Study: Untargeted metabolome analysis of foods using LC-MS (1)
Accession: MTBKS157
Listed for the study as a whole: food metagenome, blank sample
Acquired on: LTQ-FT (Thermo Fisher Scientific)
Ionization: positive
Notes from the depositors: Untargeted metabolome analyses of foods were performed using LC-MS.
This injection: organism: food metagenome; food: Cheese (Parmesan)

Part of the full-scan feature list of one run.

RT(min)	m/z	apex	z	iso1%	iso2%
45.91	558.437	2.9e5	-	-	-
45.91	1458.345	2.7e5	2	107	-
45.94	1248.266	8.0e5	1	30	-
45.94	581.320	5.5e5	-	-	-
45.94	887.243	4.2e5	-	-	-
45.94	892.335	3.9e5	-	-	-
45.94	774.425	3.0e5	3	132	-
45.94	1007.537	2.9e5	-	-	-
45.94	1193.455	2.9e5	-	-	-
45.94	891.761	2.8e5	-	-	-
45.97	709.794	1.2e6	-	-	-
45.97	1248.669	7.5e5	-	-	-
45.97	958.360	7.2e5	2	79	-
45.97	1248.867	6.2e5	-	-	-
45.97	958.694	5.5e5	-	-	-
45.97	710.396	5.0e5	-	-	-
45.97	886.993	3.9e5	2	87	-
45.97	1180.998	3.4e5	1	49	68
45.97	1150.230	3.3e5	-	-	-
45.97	1235.065	3.0e5	-	-	-
45.97	958.194	3.0e5	3	217	-
45.97	1149.832	2.7e5	-	-	-
46.00	709.995	1.2e6	-	-	-
46.00	821.455	7.5e5	2	66	-
46.00	1019.767	4.8e5	-	-	-
46.00	1249.069	4.6e5	-	-	-
46.00	849.302	4.3e5	3	96	-
46.00	1150.033	4.2e5	-	-	-
46.00	581.069	4.1e5	2	82	-
46.00	634.858	3.6e5	-	-	-
46.00	710.134	3.2e5	-	-	-
46.00	1018.764	2.9e5	-	-	-
46.00	1234.665	2.9e5	-	-	-
46.00	959.028	2.8e5	-	-	-
46.00	905.830	2.6e5	-	-	-
46.02	1273.453	1.3e6	2	171	-
46.02	1019.165	1.2e6	1	13	-
46.02	1019.365	1.0e6	-	-	-
46.02	1019.567	1.0e6	-	-	-
46.02	1008.778	9.0e5	-	-	-
46.02	1018.965	8.0e5	1	48	-
46.02	710.195	7.1e5	-	-	-
46.02	709.593	5.8e5	1	35	-
46.02	634.358	5.6e5	2	47	-
46.02	1273.203	4.5e5	-	-	-
46.02	849.470	4.2e5	3	86	-
46.02	1007.370	3.0e5	-	-	-
46.02	1008.279	3.0e5	-	-	-
46.02	1182.323	2.8e5	-	-	-
46.05	1008.528	6.4e5	2	103	-
46.05	934.211	5.2e5	3	212	-
46.05	701.410	3.7e5	-	-	-
46.05	964.346	3.3e5	-	-	-
46.08	1274.204	1.4e6	-	-	-
46.08	835.728	8.8e5	1	64	-
46.08	1009.280	4.5e5	-	-	-
46.08	964.144	4.3e5	-	-	-
46.08	963.946	3.6e5	-	-	-
46.08	980.771	2.8e5	-	-	-
46.08	1084.958	2.8e5	3	158	-
46.11	657.399	4.2e5	-	-	-
46.11	814.219	2.7e5	2	66	-
46.14	980.268	6.7e5	-	-	-
46.14	1078.409	4.7e5	-	-	-
46.14	1223.673	4.0e5	2	160	-
46.14	1078.241	3.5e5	3	108	-
46.14	1078.742	3.1e5	-	-	-
46.14	701.159	3.1e5	-	-	-
46.14	885.462	3.1e5	-	-	-
46.17	1105.190	8.1e5	-	-	-
46.17	1223.931	5.3e5	2	107	-
46.17	980.018	3.9e5	2	143	-
46.17	1105.790	3.5e5	-	-	-
46.17	979.346	3.4e5	-	-	-
46.20	685.367	7.9e5	3	110	-
46.20	1105.593	5.9e5	-	-	-
46.20	962.540	4.4e5	2	122	-
46.20	1327.359	4.2e5	3	189	-
46.20	1104.991	3.7e5	1	54	-
46.20	979.545	3.4e5	-	-	-
46.20	983.117	3.1e5	-	-	-
46.20	1348.981	2.9e5	2	95	-
46.23	1079.783	1.1e6	-	-	-
46.23	1079.180	9.5e5	1	57	-
46.23	1079.983	8.7e5	-	-	-
46.23	1105.392	5.4e5	-	-	-
46.23	611.836	5.2e5	2	71	-
46.23	1138.163	3.2e5	-	-	-
46.23	923.386	2.8e5	-	-	-
46.26	1230.515	7.6e5	3	118	-
46.26	1054.728	7.1e5	-	-	-
46.26	1230.354	4.8e5	3	144	-
46.26	1054.583	4.3e5	-	-	-
46.26	1015.330	4.2e5	-	-	-
46.26	983.317	4.1e5	-	-	-
46.26	1349.228	3.7e5	-	-	-
46.28	1054.869	1.3e6	-	-	-
46.28	1055.156	1.1e6	-	-	-
46.28	1037.039	1.1e6	2	98	-
46.28	1055.301	8.7e5	-	-	-
